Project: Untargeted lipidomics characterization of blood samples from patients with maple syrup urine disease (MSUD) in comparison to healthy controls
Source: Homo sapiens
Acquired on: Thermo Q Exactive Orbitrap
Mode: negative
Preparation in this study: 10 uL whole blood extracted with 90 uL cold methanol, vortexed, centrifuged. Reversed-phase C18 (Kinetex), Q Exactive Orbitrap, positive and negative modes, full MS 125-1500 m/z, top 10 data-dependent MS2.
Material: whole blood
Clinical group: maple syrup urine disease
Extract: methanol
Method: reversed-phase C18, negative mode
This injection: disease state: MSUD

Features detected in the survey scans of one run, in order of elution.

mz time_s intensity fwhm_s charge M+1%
347.004 285 2.7e4 8 - -
215.005 285 2.3e4 2 - -
161.010 285 2.2e4 2 - -
378.956 285 2.2e4 4 - -
291.008 285 2.1e4 3 - -
299.043 285 2.1e4 4 - -
728.562 285 1.7e4 6 - -
144.027 285 1.7e4 3 - -
243.014 285 1.6e4 2 - -
442.993 285 1.6e4 3 - -
282.949 285 8.0e4 2 - -
161.099 285 7.9e4 5 - -
305.060 285 7.5e4 3 - -
345.016 285 6.9e4 3 - -
137.026 285 6.3e4 4 - -
156.980 285 5.0e4 14 - -
348.001 285 4.5e4 5 - -
263.013 285 4.5e4 3 - -
181.009 285 4.2e4 2 - -
238.892 285 4.0e4 3 - -
328.985 285 3.3e4 12 - -
260.874 285 3.3e4 2 - -
178.962 285 3.0e4 2 - -
298.923 285 2.9e4 2 - -
364.952 285 2.9e4 2 - -
321.034 285 2.9e4 2 - -
427.019 285 2.5e4 3 - -
176.983 285 2.3e4 2 - -
987.500 285 2.2e4 2 - -
306.077 285 2.0e4 3 - -
360.990 285 2.0e4 2 - -
410.988 285 1.9e4 8 - -
346.993 285 1.9e4 3 - -
238.994 285 1.9e4 3 - -
832.548 285 1.8e4 2 - -
369.983 285 1.7e4 2 - -
344.959 285 1.5e4 7 - -
209.004 285 1.4e4 2 - -
700.530 285 1.3e4 7 - -
275.114 285 1.2e4 7 - -
749.534 285 1.1e4 4 - -
281.242 285 1.1e4 3 - -
745.559 285 1.1e4 3 - -
780.588 285 1.0e4 4 - -
137.023 285 1.0e4 9 - -
717.528 286 2.2e4 6 - -
752.556 286 2.0e4 6 - -
219.087 286 1.9e4 22 - -
967.527 286 1.8e4 6 - -
247.082 286 1.3e4 6 - -
196.901 286 2.7e4 5 - -
777.565 286 1.6e4 6 - -
762.586 286 1.5e4 6 - -
765.528 286 1.3e4 5 - -
248.080 286 9.8e3 5 - -
169.050 286 8.6e3 7 - -
255.246 287 2.0e4 7 - -
203.056 287 1.8e4 5 - -
139.022 287 1.7e4 4 - -
461.117 287 1.2e4 10 - -
165.055 287 7.7e3 6 - -
965.517 287 5.0e4 5 1 59
165.018 287 4.1e4 7 - -
276.875 287 3.5e4 3 - -
198.897 287 3.1e4 4 - -
131.034 287 2.4e4 14 - -
495.263 287 1.9e4 3 - -
481.247 287 1.9e4 4 2 56
200.892 287 1.7e4 4 - -
378.242 287 1.7e4 8 - -
469.246 287 1.3e4 5 - -
1366.145 287 1.3e4 2 - -
774.545 287 1.3e4 8 - -
371.244 287 8.4e3 3 - -
470.255 287 4.0e4 5 2 59
174.933 287 2.1e4 6 - -
740.524 287 1.8e4 7 1 47
468.239 287 1.7e4 6 - -
714.509 287 1.5e4 6 - -
457.247 287 1.5e4 5 - -
743.544 287 1.2e4 7 - -
1365.942 287 1.2e4 3 - -
234.158 287 7.4e3 11 - -
471.262 288 2.7e4 5 2 57
496.271 288 2.7e4 3 2 53
456.239 288 1.5e4 4 2 68
1395.873 288 1.1e4 7 - -
251.202 288 9.7e3 12 - -
744.141 288 8.2e3 9 - -
651.521 288 7.6e3 2 - -
329.021 288 2.0e4 5 - -
1397.888 288 1.9e4 8 1 71
695.466 288 1.3e4 9 - -
315.254 288 1.0e4 13 - -
305.240 288 1.0e4 11 - -
219.051 288 8.8e3 11 - -
243.196 288 8.6e3 9 - -
283.258 289 3.3e4 5 - -
522.238 289 2.8e4 5 2 50
673.482 289 2.6e4 7 - -
885.551 289 1.9e4 5 - -
723.496 289 1.3e4 5 - -
697.481 289 1.0e4 7 - -
283.192 289 9.6e3 10 - -
191.055 289 9.4e3 10 - -
329.058 289 6.3e3 5 - -
281.241 289 2.7e4 11 - -
671.467 289 2.4e4 8 1 40
411.024 289 1.3e4 9 - -
1396.877 289 1.1e4 5 - -
468.741 289 1.0e4 4 - -
247.018 290 2.6e4 9 - -
832.513 290 2.0e4 6 1 60
380.258 290 1.2e4 5 - -
376.907 290 9.8e3 7 - -
368.920 290 7.3e3 8 - -
225.136 290 7.0e3 8 - -
838.561 290 1.4e5 6 1 45
836.545 290 1.4e5 6 1 56
834.530 290 8.5e4 7 1 60
786.530 290 8.2e4 7 1 46
808.515 290 3.3e4 7 1 72
699.498 290 2.2e4 6 1 59
255.247 290 2.2e4 7 - -
760.514 290 2.1e4 5 1 50
784.515 290 1.7e4 5 - -
262.992 290 1.0e4 9 - -
858.527 290 9.2e3 4 - -
286.917 290 9.1e3 10 - -
344.995 290 8.6e3 5 - -
270.979 290 8.5e3 4 - -
162.019 290 7.6e3 12 - -
201.928 290 7.4e3 11 - -
762.533 291 2.4e4 4 1 37
674.485 291 8.6e3 8 - -
272.232 291 7.6e3 5 - -
352.982 292 1.2e4 7 - -
201.859 292 9.1e3 4 - -
817.159 292 8.6e3 3 - -
258.901 292 9.1e3 7 - -
268.156 292 7.5e3 6 - -
301.130 292 6.4e3 2 - -
161.934 292 6.1e3 4 - -
287.010 292 6.1e3 2 - -
247.054 293 1.0e4 9 - -
142.055 293 6.0e3 5 - -
314.079 293 5.9e3 3 - -
492.991 293 5.5e3 4 - -
283.228 293 6.9e3 6 - -
209.492 293 4.6e3 2 - -
310.972 294 6.2e3 4 - -
438.295 294 5.6e3 7 - -
291.084 294 7.0e3 2 - -
197.048 294 6.7e3 7 - -
229.181 294 6.4e3 5 - -
179.071 294 6.7e3 8 - -
165.055 295 6.6e3 5 - -
149.046 295 6.4e3 4 - -
255.247 295 1.8e4 3 - -
205.007 295 6.0e3 3 - -
279.249 296 5.4e3 6 - -
348.044 296 8.1e3 7 - -
302.917 296 5.8e3 4 - -
141.055 298 7.0e3 5 - -
